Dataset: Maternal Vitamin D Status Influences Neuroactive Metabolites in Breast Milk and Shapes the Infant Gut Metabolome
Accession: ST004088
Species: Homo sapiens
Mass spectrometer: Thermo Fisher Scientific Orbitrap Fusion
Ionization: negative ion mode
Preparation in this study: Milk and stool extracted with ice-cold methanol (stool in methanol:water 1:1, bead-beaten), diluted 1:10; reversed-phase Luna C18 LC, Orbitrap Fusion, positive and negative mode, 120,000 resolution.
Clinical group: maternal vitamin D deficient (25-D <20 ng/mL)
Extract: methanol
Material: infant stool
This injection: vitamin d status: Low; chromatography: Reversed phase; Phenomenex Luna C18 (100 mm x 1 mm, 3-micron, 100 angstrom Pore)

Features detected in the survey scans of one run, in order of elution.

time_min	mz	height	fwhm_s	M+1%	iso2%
11.13	202.0714	1.8e4	5	-	-
11.14	117.0192	6.0e4	6	-	-
11.14	145.0506	5.3e4	7	-	-
11.14	145.9307	1.1e5	3	-	-
11.14	175.0612	3.1e4	14	-	-
11.19	348.0045	1.3e5	10	-	-
11.19	121.0294	3.9e4	6	-	-
11.19	351.0127	2.5e4	8	19	49
11.19	395.0134	2.1e4	9	-	-
11.19	254.0704	2.0e4	9	-	-
11.19	204.0796	1.7e4	8	-	-
11.20	145.9307	1.2e5	2	-	-
11.20	349.0123	6.4e4	9	-	-
11.20	552.0949	4.8e4	7	-	-
11.20	271.0701	4.1e4	10	15	-
11.20	116.0505	1.8e4	8	-	-
11.21	235.0823	3.7e4	8	-	-
11.22	394.0101	1.3e5	9	-	-
11.22	249.0880	1.8e4	8	-	-
11.23	333.0401	2.8e4	10	-	-
11.23	464.9323	2.2e4	9	-	-
11.24	382.1000	7.0e4	10	15	-
11.24	117.0192	5.3e4	7	-	-
11.24	202.0716	1.8e4	4	-	-
11.26	121.0294	3.9e4	2	-	-
11.28	112.9855	4.8e4	3	-	-
11.29	121.0294	3.8e4	2	-	-
11.29	342.0873	2.9e4	7	-	-
11.30	144.0665	5.8e4	3	-	-
11.31	117.0192	5.8e4	5	-	-
11.31	115.0400	2.9e4	14	-	-
11.33	145.0506	7.0e4	12	-	-
11.35	469.7810	1.9e4	25	-	-
11.35	144.0666	6.7e4	9	-	-
11.36	121.0294	3.8e4	5	-	-
11.39	129.0556	1.0e5	17	-	-
11.40	174.9561	1.1e5	130	-	-
11.40	365.8836	2.8e4	30	-	-
11.41	117.0192	6.5e4	7	-	-
11.42	145.0508	8.1e4	3	-	-
11.42	112.9855	5.9e4	8	-	-
11.42	117.9286	4.3e4	12	-	-
11.43	498.7839	2.0e4	25	-	-
11.45	121.0294	3.5e4	3	-	-
11.46	129.0557	9.7e4	7	-	-
11.47	194.0459	8.6e4	9	-	-
11.47	112.9855	4.7e4	3	-	-
11.48	115.0400	9.4e4	7	-	-
11.48	357.0758	4.8e4	10	-	-
11.48	354.1303	1.7e4	8	21	-
11.49	145.0506	9.8e4	2	-	-
11.52	115.0400	1.3e5	2	-	-
11.52	112.9855	5.2e4	5	-	-
11.52	339.9743	2.0e4	8	-	-
11.52	385.9799	1.8e4	8	-	-
11.55	196.0557	5.5e4	7	9	-
11.55	117.9286	4.2e4	8	-	-
11.55	202.0712	1.7e4	4	-	-
11.58	129.0557	9.5e4	8	-	-
11.58	117.9286	4.2e4	4	-	-
11.58	117.0556	7.5e4	2	-	-
11.58	295.0795	2.4e4	8	-	-
11.59	121.0294	3.7e4	2	-	-
11.60	145.0507	1.2e5	3	-	-
11.61	260.1334	4.7e4	8	20	-
11.62	316.1763	2.8e4	7	19	-
11.63	117.0192	5.1e4	3	-	-
11.63	305.9678	4.4e4	15	-	-
11.63	121.0294	3.9e4	3	10	-
11.64	118.0589	2.0e4	3	-	-
11.67	112.9855	5.0e4	7	-	-
11.67	117.9286	4.1e4	4	-	-
11.68	273.1093	8.6e4	10	13	-
11.68	161.0819	2.6e4	9	-	-
11.71	216.9805	3.6e4	10	-	-
11.71	212.0387	2.6e4	7	-	-
11.71	185.0431	1.9e4	8	-	-
11.72	117.9286	4.1e4	4	-	-
11.72	378.9053	2.7e4	11	11	-
11.73	288.0302	4.7e4	7	10	-
11.73	207.9311	1.3e5	5	-	-
11.73	121.0294	3.7e4	3	-	-
11.74	247.0136	2.1e4	9	-	-
11.75	112.9855	5.2e4	5	-	-
11.75	106.0410	1.8e4	70	-	-
11.76	129.0557	9.4e4	8	-	-
11.76	144.0666	6.4e4	2	-	-
11.77	117.9286	4.1e4	6	-	-
11.80	129.0193	1.7e4	179	-	-
11.81	112.9855	5.1e4	4	-	-
11.81	121.0294	3.4e4	4	-	-
11.82	117.0192	5.5e4	3	-	-
11.83	129.0557	9.7e4	20	-	-
11.83	144.0666	7.2e4	4	-	-
11.83	229.0718	6.8e4	15	12	-
11.83	358.0465	1.8e4	7	-	-
11.84	128.0353	2.2e4	13	-	-
11.85	117.0192	5.4e4	4	-	-
11.85	293.9502	3.6e4	8	-	-
11.87	121.0294	3.7e4	2	-	-
